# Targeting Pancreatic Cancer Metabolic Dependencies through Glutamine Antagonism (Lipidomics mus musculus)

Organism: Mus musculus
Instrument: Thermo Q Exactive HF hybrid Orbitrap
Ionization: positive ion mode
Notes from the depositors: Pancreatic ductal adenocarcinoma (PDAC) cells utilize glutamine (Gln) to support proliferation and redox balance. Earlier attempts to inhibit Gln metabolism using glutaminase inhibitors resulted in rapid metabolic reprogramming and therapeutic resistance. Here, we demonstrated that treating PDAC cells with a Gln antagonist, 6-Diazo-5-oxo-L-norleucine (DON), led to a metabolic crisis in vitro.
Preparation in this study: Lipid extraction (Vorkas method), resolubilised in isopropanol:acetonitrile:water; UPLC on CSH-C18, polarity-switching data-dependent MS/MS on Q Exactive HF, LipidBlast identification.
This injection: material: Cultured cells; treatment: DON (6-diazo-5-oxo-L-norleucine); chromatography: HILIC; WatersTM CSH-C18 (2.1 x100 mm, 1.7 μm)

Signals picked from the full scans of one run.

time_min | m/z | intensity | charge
0.14 | 624.236 | 7.0e4 | -
0.16 | 411.162 | 1.2e5 | 1
0.16 | 435.295 | 7.5e4 | -
0.16 | 486.327 | 6.8e4 | -
0.16 | 352.321 | 6.7e4 | -
0.16 | 386.238 | 6.1e4 | -
0.16 | 501.244 | 5.6e4 | -
0.16 | 421.329 | 5.2e4 | 1
0.16 | 448.218 | 4.7e4 | -
0.16 | 401.353 | 4.1e4 | -
0.16 | 488.342 | 2.8e4 | -
0.16 | 354.405 | 2.7e4 | -
0.16 | 361.314 | 2.4e4 | -
0.16 | 374.326 | 2.2e4 | -
0.16 | 559.949 | 2.2e4 | -
0.16 | 431.191 | 2.1e4 | -
0.16 | 1421.975 | 2.0e4 | -
0.16 | 447.187 | 1.8e4 | -
0.16 | 538.144 | 1.7e4 | -
0.16 | 774.272 | 1.6e4 | -
0.16 | 591.176 | 1.5e4 | -
0.16 | 381.372 | 1.4e4 | -
0.16 | 412.254 | 1.2e4 | -
0.16 | 835.238 | 1.2e4 | -
0.19 | 365.266 | 1.4e5 | 1
0.19 | 441.297 | 8.8e4 | -
0.19 | 471.162 | 8.3e4 | 1
0.19 | 464.212 | 8.2e4 | 1
0.19 | 395.350 | 2.9e4 | -
0.19 | 356.227 | 2.8e4 | -
0.19 | 1621.964 | 2.8e4 | -
0.19 | 394.301 | 2.4e4 | -
0.19 | 417.300 | 2.3e4 | -
0.19 | 428.285 | 2.1e4 | -
0.19 | 508.239 | 2.1e4 | -
0.19 | 666.333 | 2.0e4 | 1
0.19 | 367.224 | 2.0e4 | -
0.19 | 401.341 | 1.5e4 | -
0.19 | 400.254 | 1.5e4 | -
0.19 | 456.316 | 1.5e4 | -
